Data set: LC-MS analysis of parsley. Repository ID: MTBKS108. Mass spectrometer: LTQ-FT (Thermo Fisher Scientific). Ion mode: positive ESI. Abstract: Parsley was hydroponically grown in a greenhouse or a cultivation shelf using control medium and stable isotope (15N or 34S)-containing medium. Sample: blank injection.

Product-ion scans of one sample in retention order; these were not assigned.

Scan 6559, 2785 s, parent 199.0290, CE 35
69.048	7
70.989	3
72.065	4
79.032	5
81.023	8
83.046	17
84.028	3
86.097	4
92.923	8
95.009	9
97.047	14
100.010	4
107.010	10
111.042	10
114.114	5
121.077	7
125.089	4
128.115	4
139.097	2
157.915	100
180.194	5
181.171	5

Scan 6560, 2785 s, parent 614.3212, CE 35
297.169	23
310.833	23
428.448	4
436.203	15
474.065	7
533.782	14
537.467	8
538.772	52
540.070	21
547.033	33
553.023	10
568.188	15
573.053	37
579.287	17
581.969	34
590.828	8
595.315	6
596.080	100
596.907	9
597.546	6
603.922	7
608.057	53

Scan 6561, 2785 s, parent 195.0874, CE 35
89.023	9
133.079	10
137.988	100
151.082	10
153.058	3
153.986	5
163.109	4
167.042	3
177.178	11

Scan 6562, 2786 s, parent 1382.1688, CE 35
1079.727	24
1257.540	100

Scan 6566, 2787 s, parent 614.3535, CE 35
282.288	26
357.350	27
469.923	26
476.186	9
485.327	14
499.298	50
501.049	11
531.708	11
539.947	21
567.982	12
568.979	14
572.734	72
573.412	22
576.348	33
578.577	6
584.840	21
586.039	18
595.070	28
596.039	100
596.947	56

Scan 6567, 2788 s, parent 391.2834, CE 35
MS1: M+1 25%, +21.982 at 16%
137.082	3
148.978	100
149.999	61
153.002	4
167.013	27
168.028	3
191.165	2
192.247	2
227.244	5
242.116	3
250.948	4
258.134	5
279.128	8
280.069	17
283.196	2
310.183	4
311.173	6
329.047	3
333.056	6
345.926	3
347.182	3
351.154	17
354.254	6
362.253	2
368.274	3
373.971	40
374.961	26
380.422	13

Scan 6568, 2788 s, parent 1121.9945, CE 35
443.266	3
658.073	3
666.205	3
678.057	5
679.193	3
766.074	3
767.213	4
777.990	6
778.943	3
790.177	5
878.066	32
879.147	10
890.209	29
970.076	4
971.295	4
990.128	100
991.150	7
1010.067	3
1103.904	2

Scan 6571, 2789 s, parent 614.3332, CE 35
296.734	24
372.160	14
387.968	31
413.084	34
468.998	18
484.954	59
515.485	25
554.780	43
559.047	47
567.536	18
571.138	53
573.015	12
577.279	26
578.517	100
589.270	11
590.701	21
591.518	22
596.271	60
597.191	20
605.641	44

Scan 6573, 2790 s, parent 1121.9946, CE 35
543.034	4
634.078	3
666.162	2
667.165	4
678.243	3
679.182	3
746.121	4
766.253	3
778.071	16
778.897	5
790.076	7
878.224	39
879.242	8
880.307	5
890.091	15
891.432	2
899.083	3
970.260	11
990.197	100
991.219	9
1041.370	2
1104.458	3

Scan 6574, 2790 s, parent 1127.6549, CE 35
1081.908	80
1109.172	100
1109.788	66

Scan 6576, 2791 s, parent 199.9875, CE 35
158.923	100

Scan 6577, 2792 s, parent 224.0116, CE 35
151.987	5
153.064	6
178.177	3
180.002	4
182.963	100
200.949	6
205.123	3
206.253	10
207.109	13
208.089	6
209.154	2

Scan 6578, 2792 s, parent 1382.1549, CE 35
1294.021	100

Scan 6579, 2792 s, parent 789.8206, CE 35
485.122	11
637.784	21
694.245	27
721.439	64
731.477	16
746.460	10
753.293	15
759.414	32
762.703	100
763.977	25
764.587	24
772.020	59
779.624	13
782.658	14

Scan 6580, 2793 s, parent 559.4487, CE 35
262.076	29
279.159	15
399.411	24
456.999	9
481.141	5
513.655	28
518.191	7
523.062	42
526.870	7
535.440	5
537.517	20
540.834	100
541.764	68
544.993	13

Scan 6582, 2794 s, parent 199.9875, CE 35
158.856	100
181.974	2

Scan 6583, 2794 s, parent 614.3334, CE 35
336.153	39
373.867	43
478.301	6
482.465	45
487.054	16
489.023	26
509.456	7
513.248	25
514.136	7
525.192	13
536.746	12
538.103	22
541.316	23
542.792	15
550.594	28
568.222	100
571.059	32
572.199	7
573.103	28
573.969	16
579.218	11
587.226	22
591.927	47
596.211	88
597.763	24
598.904	29
604.526	13
606.535	41

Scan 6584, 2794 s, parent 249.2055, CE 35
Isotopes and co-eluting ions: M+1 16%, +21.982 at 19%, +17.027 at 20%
100.934	8
114.850	29
117.028	13
173.043	100
174.977	7
193.067	4
203.084	4
207.992	4
230.972	10

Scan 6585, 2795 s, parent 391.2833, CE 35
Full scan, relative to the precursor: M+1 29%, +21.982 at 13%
149.001	100
149.983	63
154.138	4
156.998	4
166.945	40
167.882	21
182.189	7
183.228	5
223.129	8
227.041	2
258.138	3
262.173	3
275.828	8
280.030	35
287.946	3
314.003	3
318.159	3
321.291	9
329.124	8
334.267	3
342.763	7
349.135	4
350.042	5
350.781	20
356.300	7
374.125	39
375.168	8
377.180	2

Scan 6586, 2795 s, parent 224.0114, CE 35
152.138	9
153.064	10
165.023	2
182.910	100
200.865	6
207.159	9
208.043	9

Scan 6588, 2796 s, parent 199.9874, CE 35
158.884	100

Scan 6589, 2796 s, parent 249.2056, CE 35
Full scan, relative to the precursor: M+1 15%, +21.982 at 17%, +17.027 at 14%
100.882	3
114.978	29
116.902	12
173.024	100
174.989	8
191.076	2
193.071	4
203.120	3
208.051	2
231.077	10

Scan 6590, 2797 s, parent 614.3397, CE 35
274.908	29
287.233	8
289.122	8
298.753	21
388.430	10
399.201	7
477.983	12
488.977	5
489.716	9
536.639	23
541.454	15
551.845	11
553.031	23
561.939	29
566.140	13
567.177	38
568.049	16
570.641	12
572.974	43
573.922	16
578.097	100
585.867	16
595.757	88
596.443	95

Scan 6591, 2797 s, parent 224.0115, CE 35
137.120	2
152.093	10
153.049	9
165.106	2
167.168	2
182.974	100
200.818	7
205.074	5
206.076	8
207.156	22
208.187	8

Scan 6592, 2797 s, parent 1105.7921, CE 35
790.373	62
1039.871	18
1087.144	34
1104.217	100

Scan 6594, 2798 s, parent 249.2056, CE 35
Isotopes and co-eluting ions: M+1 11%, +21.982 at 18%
97.056	2
101.013	6
114.953	25
117.098	10
173.039	100
175.011	12
191.129	2
193.025	3
207.921	4
221.057	4
231.233	8

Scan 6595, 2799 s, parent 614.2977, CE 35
171.040	15
207.170	6
260.134	22
367.333	9
533.488	11
551.084	17
557.909	5
559.619	6
566.603	11
568.113	51
569.324	24
571.126	7
572.193	16
572.999	9
576.073	11
579.025	13
591.110	4
594.177	27
596.077	100
596.724	3
597.435	26
605.002	30

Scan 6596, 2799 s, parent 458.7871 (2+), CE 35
133.033	17
177.146	30
199.136	35
220.959	71
229.444	61
243.071	100
251.562	24
265.169	51
287.211	25
295.689	16
309.018	47
327.259	27
331.113	14
353.264	24
397.071	17
406.272	93
417.946	19
428.113	34
436.780	20
437.805	20
440.741	64
441.624	22
450.259	38
564.522	17
652.439	16
679.483	25
696.595	37
740.424	34

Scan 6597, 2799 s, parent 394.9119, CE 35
123.030	4
145.014	4
149.029	4
153.106	4
161.147	11
186.846	4
251.299	33
252.090	5
265.092	19
268.119	12
269.321	19
281.898	6
282.919	21
293.130	40
313.028	5
324.909	15
339.021	24
341.276	9
349.122	13
351.128	12
353.824	16
354.787	15
366.091	13
367.306	11
371.835	7
376.258	90
377.232	100
377.884	5

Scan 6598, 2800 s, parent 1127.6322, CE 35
971.590	100
1118.347	55
